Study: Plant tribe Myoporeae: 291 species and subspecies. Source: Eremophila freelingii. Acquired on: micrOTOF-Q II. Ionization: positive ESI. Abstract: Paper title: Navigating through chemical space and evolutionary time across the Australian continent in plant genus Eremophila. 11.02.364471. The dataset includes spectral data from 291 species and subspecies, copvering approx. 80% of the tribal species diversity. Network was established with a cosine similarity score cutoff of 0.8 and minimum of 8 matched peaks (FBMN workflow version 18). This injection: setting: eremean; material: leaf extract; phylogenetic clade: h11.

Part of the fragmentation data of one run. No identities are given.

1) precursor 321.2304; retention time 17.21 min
81.069 99
93.071 60
95.086 100
105.071 54
107.088 63
109.100 55
121.101 67
149.131 51
161.132 48
201.162 51

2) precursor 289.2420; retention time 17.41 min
81.068 76
93.069 43
95.085 100
105.069 28
107.086 44
109.100 37
121.100 53
123.117 23
135.116 28
145.098 23

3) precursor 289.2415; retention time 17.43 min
81.070 66
93.072 45
95.085 100
107.088 48
109.101 40
121.101 52
123.114 24
135.117 25
159.115 23
163.147 24

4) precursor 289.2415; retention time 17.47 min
79.053 25
81.069 79
93.070 39
95.086 100
107.085 37
109.101 31
119.086 23
121.100 66
123.116 28
149.132 22

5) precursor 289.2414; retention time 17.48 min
69.070 20
81.069 67
93.070 41
95.085 100
107.086 40
109.101 25
119.086 19
121.101 56
149.133 30
215.177 19

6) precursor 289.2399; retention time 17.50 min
69.069 19
81.070 54
93.069 40
95.085 100
107.085 28
109.102 23
121.101 46
123.115 20
135.117 17
149.132 20

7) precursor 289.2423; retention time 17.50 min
81.069 65
93.070 55
95.085 100
107.084 52
109.100 40
121.102 66
123.119 26
147.117 27
149.134 46
215.178 24

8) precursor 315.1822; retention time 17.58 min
67.055 13
81.067 17
109.100 100
110.101 12
123.115 7
189.088 14
202.097 7
207.102 17
229.126 9
245.112 11

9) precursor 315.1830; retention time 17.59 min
67.053 19
109.101 100
110.104 11
189.093 6
207.098 7
231.097 12
232.103 6
245.120 13
246.121 7
259.123 7

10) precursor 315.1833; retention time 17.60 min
67.054 13
109.099 100
110.104 10
189.090 7
192.227 6
207.100 26
231.102 11
232.109 6
245.118 15
273.135 5

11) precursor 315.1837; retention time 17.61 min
67.055 16
81.069 8
83.085 9
109.101 100
110.101 12
189.087 11
207.101 32
208.100 9
231.101 9
245.117 16

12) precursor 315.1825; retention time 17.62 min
67.053 18
81.068 8
83.083 13
109.101 100
110.103 14
203.098 7
207.100 16
231.105 11
245.115 13
259.139 7

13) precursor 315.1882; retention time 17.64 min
67.054 13
81.070 8
109.101 100
110.103 7
189.092 11
207.100 19
231.102 9
245.115 19
246.129 6
259.132 9

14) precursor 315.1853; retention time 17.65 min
67.053 17
69.067 10
95.086 7
109.100 100
110.104 14
207.107 17
208.103 6
231.102 8
245.119 23
259.130 6

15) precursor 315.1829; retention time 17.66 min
67.056 16
81.068 8
109.101 100
110.105 3
143.082 4
189.091 10
207.100 17
231.104 5
232.098 4
245.115 10

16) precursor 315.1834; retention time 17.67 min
67.054 28
109.102 100
110.103 13
161.090 4
189.092 9
207.100 20
229.124 3
231.096 5
232.106 8
245.123 8

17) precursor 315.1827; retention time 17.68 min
67.054 21
81.070 7
109.101 100
110.105 6
161.093 3
189.095 3
203.107 3
207.101 15
231.103 6
245.113 6

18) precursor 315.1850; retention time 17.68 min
67.054 17
79.054 2
81.069 7
109.101 100
110.104 9
189.090 6
207.101 18
208.103 3
231.099 5
245.117 5

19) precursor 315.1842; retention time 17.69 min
67.053 19
69.068 3
81.070 8
109.101 100
110.104 10
189.090 5
207.100 14
231.100 8
245.116 3

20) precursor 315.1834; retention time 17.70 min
67.054 23
81.070 7
109.101 100
110.106 7
161.097 3
174.060 2
189.093 6
207.102 19
231.101 4
245.114 2

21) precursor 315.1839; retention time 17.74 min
67.054 19
81.070 7
109.101 100
110.104 9
189.091 6
207.101 14
231.102 4

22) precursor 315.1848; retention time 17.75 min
67.054 17
81.069 7
109.101 100
110.104 9
189.091 5
207.101 15
231.101 5

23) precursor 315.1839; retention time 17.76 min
67.054 19
69.070 2
81.069 6
109.101 100
110.104 8
161.097 2
189.093 5
207.101 13
231.102 5

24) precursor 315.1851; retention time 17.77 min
67.054 22
81.070 7
109.101 100
110.104 10
161.096 3
189.091 5
207.101 14
231.100 5

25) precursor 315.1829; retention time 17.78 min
67.054 18
81.069 5
109.101 100
110.105 7
189.089 6
207.102 16
231.100 5

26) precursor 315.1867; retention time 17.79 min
67.054 16
81.070 8
109.101 100
110.104 9
189.092 6
207.102 16
208.104 2
231.102 4

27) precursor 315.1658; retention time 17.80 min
67.054 16
81.070 4
109.101 100
110.105 6
161.098 4
189.092 5
207.101 14
208.104 2
231.101 5

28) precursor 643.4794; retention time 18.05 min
95.087 13
109.101 12
135.118 13
161.135 12
247.164 18
285.222 15
303.233 100
304.244 34
305.251 13
321.242 15

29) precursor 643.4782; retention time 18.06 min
95.087 12
109.100 18
123.119 15
135.118 11
149.131 12
285.222 14
303.229 100
304.230 37
305.244 12
321.233 12

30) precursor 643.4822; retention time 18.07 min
109.103 11
121.101 11
135.118 11
163.144 11
285.221 17
287.241 12
303.230 100
304.236 23
305.246 11
643.483 11

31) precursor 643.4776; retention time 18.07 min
95.086 16
109.102 18
123.116 17
149.132 13
163.151 17
285.226 15
303.230 100
304.239 20
305.251 22
321.242 14

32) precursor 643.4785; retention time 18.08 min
107.088 15
109.100 20
149.133 10
163.145 9
207.139 18
247.172 13
285.214 10
303.228 100
304.235 31
305.241 16

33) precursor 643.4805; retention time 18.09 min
95.090 12
109.104 11
121.100 9
149.136 22
221.162 17
247.165 9
285.218 13
287.242 10
303.231 100
304.238 33

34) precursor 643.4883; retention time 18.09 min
109.101 27
121.099 12
123.114 10
247.167 14
285.220 16
287.228 11
303.232 100
304.239 28
305.244 18
321.237 17

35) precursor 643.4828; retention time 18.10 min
81.067 9
95.084 12
109.102 23
149.133 9
163.147 11
167.105 9
177.168 12
285.224 10
303.229 100
304.232 21

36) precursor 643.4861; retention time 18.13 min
95.084 10
109.100 18
135.116 10
149.132 14
163.145 10
285.222 13
303.232 100
304.232 33
305.252 17
643.481 13

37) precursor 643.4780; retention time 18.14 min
109.101 18
121.098 10
145.097 10
149.132 11
163.147 11
257.223 10
285.225 12
303.232 100
304.236 24
305.247 17

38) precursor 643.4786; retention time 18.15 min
95.086 13
109.101 17
135.117 11
149.132 14
285.221 13
287.238 10
303.230 100
304.235 27
305.250 13
321.238 12

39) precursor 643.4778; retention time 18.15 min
95.086 11
109.102 21
135.114 12
149.131 14
163.145 11
285.218 12
303.231 100
304.234 21
305.244 23
321.243 12

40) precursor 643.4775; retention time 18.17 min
95.087 9
109.101 15
123.118 10
135.119 7
149.134 10
285.219 11
303.231 100
304.234 25
305.247 17
321.239 11

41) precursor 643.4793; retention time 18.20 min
95.085 11
109.101 15
135.119 12
149.131 12
161.131 11
285.224 13
303.229 100
304.235 21
305.243 18
643.480 11

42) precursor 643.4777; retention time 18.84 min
95.084 34
109.100 29
121.100 21
123.116 20
149.131 16
257.223 17
287.225 15
303.232 100
304.233 29
607.478 15

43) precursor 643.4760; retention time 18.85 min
95.087 19
109.101 20
123.114 16
135.117 19
163.143 30
175.147 15
271.243 16
303.232 100
304.230 24
321.233 22

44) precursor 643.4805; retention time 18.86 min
81.069 16
95.086 23
109.100 21
123.117 15
149.129 15
247.197 14
271.244 14
303.230 100
304.236 20
305.237 15

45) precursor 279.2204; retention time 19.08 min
67.054 53
69.069 10
79.057 15
81.068 100
95.085 59
109.101 25
123.082 8
123.118 34
147.122 8
162.134 8

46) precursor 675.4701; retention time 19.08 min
273.221 11
283.206 37
285.224 10
301.215 100
302.218 22
303.228 48
319.224 27
321.245 22
621.447 17
639.449 17

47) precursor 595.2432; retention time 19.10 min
95.104 7
107.090 5
109.104 5
149.127 5
371.954 8
595.250 100

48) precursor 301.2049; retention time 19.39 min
69.068 25
137.058 23
151.076 45
159.082 23
173.092 25
177.092 37
189.091 29
191.107 100
227.140 18
245.154 62

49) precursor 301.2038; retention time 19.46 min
69.070 26
81.068 26
109.100 17
151.075 32
159.080 19
173.093 38
177.092 42
189.090 27
191.107 100
245.154 83

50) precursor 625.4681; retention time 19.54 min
109.099 20
159.118 14
163.148 16
193.159 12
269.219 17
285.217 32
287.235 34
303.229 100
304.233 14
305.252 14

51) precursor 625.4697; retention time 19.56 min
109.101 15
119.085 13
179.143 10
193.154 11
269.227 28
285.222 16
287.232 39
303.229 100
304.234 15
305.253 12

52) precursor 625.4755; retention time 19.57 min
105.069 12
119.090 20
159.115 14
269.227 27
285.219 31
286.232 12
287.237 31
303.229 100
304.236 31
305.252 14

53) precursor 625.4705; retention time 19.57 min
109.101 15
119.088 12
159.113 14
161.130 12
193.153 14
269.226 32
285.222 27
287.235 41
303.230 100
304.236 18

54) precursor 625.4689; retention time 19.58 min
95.085 21
109.101 23
119.084 21
257.224 13
269.224 38
285.222 22
287.233 43
303.231 100
304.234 30
305.241 19

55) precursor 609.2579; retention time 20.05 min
149.100 45
213.181 57
229.155 53
549.252 50
591.285 100

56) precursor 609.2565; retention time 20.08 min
95.085 24
105.064 28
119.084 20
121.100 22
161.131 20
550.254 23
577.223 22
578.215 24
591.252 100
592.276 43

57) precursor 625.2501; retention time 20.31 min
95.089 50
109.100 49
119.084 29
269.228 29
285.224 32
287.237 96
303.234 100
304.236 32
538.254 64
607.474 57

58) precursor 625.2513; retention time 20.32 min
119.082 32
121.105 35
159.116 31
287.235 42
288.239 32
303.230 100
538.246 36
565.240 30
607.465 68
608.250 31

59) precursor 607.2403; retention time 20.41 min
81.068 87
95.086 81
123.140 71
137.140 91
145.104 71
147.122 73
233.140 100
267.207 74
519.270 74
547.262 80

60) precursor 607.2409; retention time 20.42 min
105.063 6
133.099 7
147.127 6
177.159 6
247.166 7
269.216 10
303.226 6
303.281 8
547.231 7
607.248 100

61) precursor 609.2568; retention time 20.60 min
81.068 26
121.103 22
123.120 20
217.186 22
301.224 20
531.239 30
532.251 28
591.252 100
592.256 24
592.357 21

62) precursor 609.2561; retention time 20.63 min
269.224 5
531.228 13
532.245 8
543.202 5
549.231 6
550.261 5
559.229 13
591.263 100
592.255 26
593.247 11

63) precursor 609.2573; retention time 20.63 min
531.242 16
532.248 12
550.263 5
559.230 13
578.242 5
591.256 100
592.261 42
593.286 16

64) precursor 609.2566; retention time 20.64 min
531.231 2
559.221 1
591.256 10
592.266 4
593.257 1
609.266 100

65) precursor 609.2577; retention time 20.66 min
531.236 11
532.229 5
550.268 5
559.234 12
591.257 100
592.262 41
593.269 7

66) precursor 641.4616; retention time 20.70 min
81.068 9
163.125 8
257.222 13
267.213 9
285.216 40
301.211 13
303.231 100
304.233 34
321.243 16
623.461 14

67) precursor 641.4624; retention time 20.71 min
119.081 8
193.159 6
201.162 9
211.173 5
267.210 8
285.220 22
286.225 6
303.231 100
304.234 21
321.237 10

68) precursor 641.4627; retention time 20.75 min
119.087 6
159.115 5
161.132 5
201.162 7
267.209 8
285.220 24
286.223 5
303.230 100
304.235 24
321.238 10

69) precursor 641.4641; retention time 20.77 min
119.086 7
161.132 6
257.225 6
267.208 8
285.221 26
286.224 6
303.230 100
304.236 21
321.242 11
623.464 5

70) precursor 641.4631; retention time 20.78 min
119.084 6
159.116 4
201.162 10
267.208 8
285.219 23
286.223 6
303.230 100
304.234 25
321.239 12
623.466 4

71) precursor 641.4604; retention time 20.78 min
95.085 5
119.085 8
193.156 5
201.164 8
267.211 6
285.220 24
286.228 5
303.230 100
304.232 26
321.243 11

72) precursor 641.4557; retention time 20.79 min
119.084 8
161.129 7
201.164 10
211.164 6
267.207 14
285.220 29
286.225 7
303.231 100
304.232 32
321.240 11

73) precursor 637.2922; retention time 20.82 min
233.206 8
301.217 10
303.247 8
393.097 11
394.131 8
525.179 18
525.235 9
581.243 100
582.243 43
582.311 17

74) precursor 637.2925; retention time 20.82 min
175.116 5
299.213 4
393.077 5
393.150 4
525.173 7
526.188 5
581.242 61
582.242 28
583.236 5
637.301 100

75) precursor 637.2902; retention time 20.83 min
303.227 14
317.215 6
525.188 21
581.235 100
582.240 48
583.261 9

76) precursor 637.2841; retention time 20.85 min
227.174 7
283.218 7
302.233 7
393.078 9
525.176 7
581.238 100
582.250 21
582.334 9
615.327 7

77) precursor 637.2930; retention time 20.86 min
119.082 5
301.211 6
337.014 5
393.089 12
525.199 15
581.240 67
581.408 5
582.237 24
583.255 5
637.296 100

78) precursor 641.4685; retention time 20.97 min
95.086 13
149.131 18
161.131 15
201.161 12
267.215 14
285.221 37
303.233 100
304.232 28
321.243 28
623.450 18

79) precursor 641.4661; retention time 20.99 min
109.100 10
123.117 10
149.135 9
201.160 10
285.217 22
286.220 12
303.231 100
304.236 25
321.242 25
623.462 10

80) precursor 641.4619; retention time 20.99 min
109.100 8
149.133 8
161.132 9
257.226 7
267.207 8
285.219 30
303.229 100
304.236 23
321.244 24
623.463 13

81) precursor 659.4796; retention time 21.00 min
123.119 8
201.162 6
285.214 22
303.229 100
304.243 18
317.213 7
321.245 25
322.235 7
623.455 47
624.464 18

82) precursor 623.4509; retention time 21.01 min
109.100 35
135.114 20
161.130 18
179.138 14
201.169 20
257.228 16
267.208 19
285.220 46
303.230 100
304.231 30

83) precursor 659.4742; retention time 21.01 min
109.108 6
135.118 8
201.164 7
285.218 27
303.230 100
304.232 21
319.220 7
321.243 36
623.468 48
624.469 27

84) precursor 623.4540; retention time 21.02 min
107.082 12
109.100 24
149.130 14
161.130 12
179.141 11
201.167 13
267.211 12
285.220 28
303.230 100
304.231 22

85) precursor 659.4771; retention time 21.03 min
109.102 7
163.148 7
267.210 7
285.217 20
303.230 100
304.228 21
321.243 32
322.238 9
623.460 45
624.458 23

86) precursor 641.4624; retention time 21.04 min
95.086 7
109.100 8
201.163 8
267.210 9
285.219 25
303.230 100
304.233 27
321.244 20
623.464 14
624.468 9

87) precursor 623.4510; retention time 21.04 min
95.086 17
109.101 24
121.101 19
149.132 13
163.147 12
201.161 21
285.218 31
303.230 100
304.238 23
321.240 13

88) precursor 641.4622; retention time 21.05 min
109.102 10
149.133 8
201.163 8
267.208 8
285.222 27
303.231 100
304.231 24
321.244 17
623.466 17
624.462 11

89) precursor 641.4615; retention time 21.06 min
109.102 8
123.117 6
201.162 11
267.212 7
285.219 22
303.231 100
304.234 26
321.239 20
623.464 17
624.469 7

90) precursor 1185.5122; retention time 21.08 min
591.271 4
593.270 100
593.513 3
594.280 48
595.278 10
596.243 2
784.942 3

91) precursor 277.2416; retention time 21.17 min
67.054 24
69.071 23
81.069 85
83.086 28
95.085 100
107.087 25
109.101 42
121.099 45
123.118 22
135.114 20

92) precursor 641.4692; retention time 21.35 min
109.099 19
121.095 15
149.131 15
285.218 27
301.209 15
303.232 100
304.235 32
319.214 20
321.244 25
641.468 16

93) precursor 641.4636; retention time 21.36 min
95.085 11
109.100 15
121.099 9
149.132 16
201.163 11
267.197 12
285.221 27
303.231 100
304.234 23
321.241 17

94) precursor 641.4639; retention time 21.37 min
109.101 7
121.102 9
123.116 9
149.131 10
201.163 10
285.222 24
303.232 100
304.233 31
321.240 21
641.465 16

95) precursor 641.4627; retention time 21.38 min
109.101 8
135.115 11
149.132 9
201.164 12
257.225 9
285.219 22
286.222 8
303.230 100
304.232 22
321.243 15

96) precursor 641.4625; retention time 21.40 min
95.085 7
121.101 7
135.116 9
201.168 8
267.212 9
285.218 25
286.221 8
303.230 100
304.235 14
321.243 17

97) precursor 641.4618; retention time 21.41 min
95.085 10
149.130 10
201.163 11
221.148 8
257.223 9
285.221 23
303.230 100
304.233 30
321.241 15
641.471 20

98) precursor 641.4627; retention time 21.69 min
109.099 8
121.100 9
161.132 8
201.165 8
285.219 20
303.229 100
304.234 22
321.237 19
623.460 9
641.464 21

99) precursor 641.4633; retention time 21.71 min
135.114 9
149.132 7
161.132 8
201.161 9
267.211 8
285.220 26
303.230 100
304.233 25
321.239 17
623.472 7

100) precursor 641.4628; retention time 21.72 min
149.128 8
201.162 12
267.207 8
285.221 30
286.222 6
303.231 100
304.234 23
321.241 18
623.465 7
641.471 25
